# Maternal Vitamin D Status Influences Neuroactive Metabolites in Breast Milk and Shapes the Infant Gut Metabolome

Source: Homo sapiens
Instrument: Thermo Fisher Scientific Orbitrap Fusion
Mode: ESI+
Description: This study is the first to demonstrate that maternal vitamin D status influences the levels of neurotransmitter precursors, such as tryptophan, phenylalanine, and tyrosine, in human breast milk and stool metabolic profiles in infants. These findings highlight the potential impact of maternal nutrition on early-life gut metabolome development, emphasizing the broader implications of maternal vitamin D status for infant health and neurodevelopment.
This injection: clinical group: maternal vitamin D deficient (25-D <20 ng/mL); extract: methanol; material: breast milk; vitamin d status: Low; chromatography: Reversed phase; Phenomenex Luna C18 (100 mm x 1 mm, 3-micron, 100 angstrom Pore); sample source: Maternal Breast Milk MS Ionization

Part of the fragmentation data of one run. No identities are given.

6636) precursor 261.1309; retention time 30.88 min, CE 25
97.9291 (4), 99.9419 (5), 196.7688 (6), 202.0777 (14), 214.1139 (5), 238.8569 (5), 261.1311 (100)

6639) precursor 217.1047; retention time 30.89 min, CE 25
150.9368 (7), 186.8014 (5), 194.0534 (6), 202.0777 (17), 217.1047 (100)

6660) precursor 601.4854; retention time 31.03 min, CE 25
83.9170 (1), 103.9902 (1), 125.0729 (1), 130.9894 (1), 168.8329 (1), 197.0116 (4), 198.9908 (3), 202.0777 (4), 202.9058 (1), 213.0066 (8), 214.9857 (9), 217.8859 (1), 229.0014 (26), 230.0027 (2), 230.9821 (2), 232.9955 (2), 239.8126 (1), 247.0122 (2), 252.0173 (1), 267.0899 (5), 281.1057 (4), 283.0848 (5), 288.0386 (1), 297.0998 (3), 299.0805 (2), 457.3296 (1), 536.4228 (1), 601.4855 (100)

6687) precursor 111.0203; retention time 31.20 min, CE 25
69.0448 (100), 88.0042 (53), 97.0096 (30)

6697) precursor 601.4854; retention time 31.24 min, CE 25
197.0116 (3), 198.9905 (1), 202.0777 (1), 213.0066 (6), 214.9859 (4), 229.0015 (17), 230.0015 (1), 232.9966 (3), 236.0222 (2), 238.0019 (1), 247.0121 (6), 252.0177 (5), 267.0899 (5), 281.1056 (8), 282.1058 (1), 283.0852 (4), 297.1006 (4), 298.1007 (1), 299.0794 (3), 301.0948 (1), 306.1011 (1), 317.0903 (1), 322.0954 (1), 351.1840 (1), 435.2778 (3), 449.2938 (2), 451.2695 (1), 601.4857 (100)

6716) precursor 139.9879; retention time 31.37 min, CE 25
116.9718 (100), 125.9072 (18), 132.0270 (18), 139.9874 (50)

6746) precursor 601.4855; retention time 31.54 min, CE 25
197.0116 (7), 198.9908 (3), 202.0777 (2), 213.0065 (12), 214.0062 (2), 214.9859 (12), 215.9858 (1), 217.0017 (1), 222.0071 (2), 229.0015 (38), 230.0015 (3), 230.9806 (1), 232.9964 (7), 236.0225 (3), 238.0019 (4), 247.0121 (11), 248.0120 (1), 248.9914 (3), 252.0175 (9), 253.0183 (1), 267.0900 (5), 268.0921 (1), 281.1055 (6), 283.0847 (3), 297.1006 (3), 299.0801 (3), 435.2775 (1), 601.4855 (100)

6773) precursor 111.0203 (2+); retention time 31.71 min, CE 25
68.6654 (8), 69.0448 (100), 70.0482 (12), 71.0612 (9), 77.3349 (9), 96.7256 (9), 97.0096 (51), 99.5122 (19), 99.9609 (9), 106.0148 (16), 108.5175 (28), 111.0201 (23), 115.9644 (11), 120.4331 (8), 121.1417 (9), 131.5341 (8), 156.9904 (11), 164.9123 (8), 173.5439 (15), 184.4594 (9), 202.0777 (24)

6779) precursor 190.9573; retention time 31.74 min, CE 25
94.0105 (3), 108.9041 (100), 149.9307 (32), 167.9412 (9), 180.8707 (3), 190.9574 (5)

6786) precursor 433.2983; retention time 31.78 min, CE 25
202.0777 (10), 229.0016 (9), 247.0131 (4), 338.2766 (4), 393.2980 (100), 433.2992 (52)

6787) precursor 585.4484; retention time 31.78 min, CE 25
80.9463 (3), 111.0781 (3), 121.0588 (3), 150.9162 (3), 150.9343 (6), 150.9629 (3), 176.0473 (3), 202.0777 (9), 396.2228 (3), 529.3879 (4), 585.4498 (100)

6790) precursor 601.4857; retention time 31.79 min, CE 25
194.9955 (1), 197.0116 (9), 198.9909 (6), 202.0777 (2), 210.9908 (2), 213.0066 (16), 214.0067 (1), 214.9858 (18), 215.9858 (2), 229.0015 (47), 230.0015 (4), 230.9808 (3), 232.9963 (4), 238.0016 (1), 247.0119 (3), 248.9912 (1), 252.0173 (2), 267.0898 (6), 281.1055 (5), 283.0851 (4), 297.1008 (3), 299.0799 (3), 435.2767 (1), 601.4855 (100)

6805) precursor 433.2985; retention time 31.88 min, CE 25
72.8786 (4), 183.1700 (4), 202.0777 (12), 213.0062 (4), 229.0016 (16), 267.0901 (7), 278.2802 (4), 281.1055 (10), 297.1007 (6), 299.0783 (5), 315.1422 (5), 322.6544 (4), 351.1870 (4), 393.2981 (100), 409.6604 (4), 433.2992 (43)

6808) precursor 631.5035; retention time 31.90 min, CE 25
93.9587 (31), 110.8957 (35), 144.1148 (31), 182.2321 (33), 202.0777 (100), 237.1105 (33), 251.8179 (33), 442.2664 (37), 475.3310 (36), 624.0220 (33)

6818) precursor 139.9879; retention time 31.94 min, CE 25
51.0787 (24), 54.0448 (30), 57.9348 (46), 89.0310 (30), 105.1401 (27), 108.8619 (26), 116.9719 (100)

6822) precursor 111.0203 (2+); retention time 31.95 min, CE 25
54.2748 (5), 67.8973 (5), 69.0448 (100), 70.0482 (8), 78.3437 (5), 80.5359 (4), 88.5032 (10), 97.0094 (45), 99.5123 (11), 100.0110 (12), 106.0149 (14), 108.5175 (40), 111.0203 (19), 115.9639 (18), 116.9713 (5), 117.4726 (5), 133.9745 (15), 144.6132 (6), 156.9905 (9), 173.5464 (9), 198.4478 (6), 202.0777 (15)

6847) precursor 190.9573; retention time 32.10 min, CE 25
56.0525 (3), 91.0184 (4), 101.9015 (4), 106.9046 (4), 108.9042 (100), 114.0109 (4), 115.8596 (3), 117.0651 (4), 120.0119 (4), 149.9306 (64), 150.9314 (5), 150.9375 (6), 150.9489 (4), 167.9413 (15)

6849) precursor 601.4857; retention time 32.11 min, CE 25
197.0116 (21), 198.9908 (12), 202.0777 (4), 213.0065 (30), 214.9857 (31), 215.9852 (4), 222.0065 (3), 229.0014 (100), 230.0017 (10), 230.9799 (5), 231.0172 (5), 232.9963 (16), 236.0225 (8), 238.0019 (10), 247.0121 (31), 248.9913 (7), 252.0175 (24), 253.0172 (5), 253.9972 (3), 267.0899 (15), 268.0901 (3), 281.1056 (15), 283.0847 (9), 297.1004 (9), 299.0796 (8), 306.1010 (3), 317.0905 (2), 435.2780 (2)

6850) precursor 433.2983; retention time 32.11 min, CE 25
202.0777 (4), 214.9860 (2), 229.0014 (7), 371.7718 (2), 380.7746 (3), 393.2974 (100), 433.2980 (51)

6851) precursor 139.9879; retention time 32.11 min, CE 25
57.6211 (15), 75.9694 (14), 78.7766 (14), 95.4089 (16), 103.4410 (15), 116.9718 (100)

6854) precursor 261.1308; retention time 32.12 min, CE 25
65.9186 (9), 202.0777 (30), 220.1107 (10), 244.0359 (12), 261.1310 (100)

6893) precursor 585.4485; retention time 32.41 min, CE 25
150.9292 (31), 150.9378 (31), 150.9538 (37), 150.9614 (36), 150.9689 (39), 157.1439 (28), 172.8444 (29), 202.0777 (100), 305.0996 (27), 348.8103 (31), 526.3591 (27)

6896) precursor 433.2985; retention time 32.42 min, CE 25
197.0115 (4), 202.0777 (3), 213.0065 (6), 214.9857 (3), 229.0014 (17), 230.0020 (2), 232.9964 (3), 247.0122 (6), 252.0177 (4), 267.0900 (6), 281.1053 (10), 283.0847 (6), 297.1003 (5), 299.0798 (3), 392.2828 (2), 393.2974 (100), 433.2981 (92)

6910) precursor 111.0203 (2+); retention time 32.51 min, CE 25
60.7614 (10), 64.0834 (12), 67.8974 (13), 69.0447 (100), 71.8454 (13), 81.1583 (11), 91.7075 (11), 97.0096 (26), 108.5175 (28), 111.0202 (22), 115.9641 (17), 121.5357 (13), 131.2922 (13), 133.9744 (15), 167.8213 (11), 173.5486 (14), 189.6821 (14), 202.0777 (38), 220.2072 (13)

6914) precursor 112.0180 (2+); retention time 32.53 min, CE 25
55.3744 (39), 55.6355 (39), 84.2087 (34), 85.6815 (33), 87.5653 (31), 88.1675 (29), 88.5032 (37), 90.0725 (33), 97.2041 (36), 99.5122 (50), 99.5675 (30), 99.9169 (36), 104.9987 (34), 108.5177 (66), 115.9641 (38), 133.9748 (33), 173.5434 (56), 202.0777 (100)

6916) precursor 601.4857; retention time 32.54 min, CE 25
197.0116 (21), 198.9910 (10), 202.0777 (6), 213.0066 (32), 214.9858 (29), 217.0018 (4), 229.0014 (100), 230.0016 (9), 230.9816 (4), 231.0177 (4), 232.9963 (16), 236.0226 (9), 238.0018 (14), 247.0121 (34), 248.0117 (4), 248.9915 (6), 252.0173 (29), 267.0897 (21), 281.1055 (29), 282.1064 (6), 283.0850 (16), 297.1006 (14), 299.0801 (10), 306.1012 (4), 320.1172 (4), 435.2780 (6), 451.2714 (4), 601.4861 (9)

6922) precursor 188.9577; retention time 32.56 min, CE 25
67.9892 (3), 106.9045 (100), 107.0784 (3), 147.9310 (51), 150.9330 (6), 165.9416 (7), 168.8187 (3)

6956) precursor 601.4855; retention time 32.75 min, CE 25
197.0115 (12), 198.9909 (5), 202.0777 (3), 212.9730 (1), 213.0067 (19), 214.0066 (2), 214.9859 (18), 215.9859 (1), 217.0012 (2), 222.0067 (2), 229.0014 (55), 230.0016 (5), 230.9805 (3), 231.0169 (2), 232.9966 (9), 236.0229 (5), 238.0020 (7), 247.0122 (13), 248.9911 (4), 252.0176 (13), 267.0899 (8), 281.1052 (9), 282.1092 (1), 283.0849 (6), 297.1003 (4), 299.0797 (4), 306.1013 (2), 601.4861 (100)

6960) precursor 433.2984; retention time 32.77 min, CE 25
197.0117 (6), 202.0777 (4), 213.0066 (6), 214.9860 (4), 229.0014 (18), 232.9962 (4), 238.0018 (3), 247.0121 (8), 252.0174 (7), 267.0897 (7), 281.1057 (10), 283.0851 (5), 297.0997 (4), 299.0798 (4), 393.2974 (100), 433.2982 (67)

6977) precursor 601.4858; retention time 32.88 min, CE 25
79.0985 (1), 145.0618 (1), 197.0117 (3), 198.9909 (1), 202.0777 (2), 210.9909 (1), 213.0066 (8), 214.0058 (1), 214.9861 (4), 218.7685 (1), 229.0015 (18), 232.9961 (2), 247.0123 (3), 267.0898 (5), 281.1056 (9), 282.1074 (1), 283.0849 (6), 289.7076 (1), 297.1004 (5), 299.0796 (3), 351.1833 (1), 435.2760 (2), 449.2940 (2), 451.2720 (1), 519.3721 (1), 524.0644 (1), 543.9300 (1), 601.4857 (100)
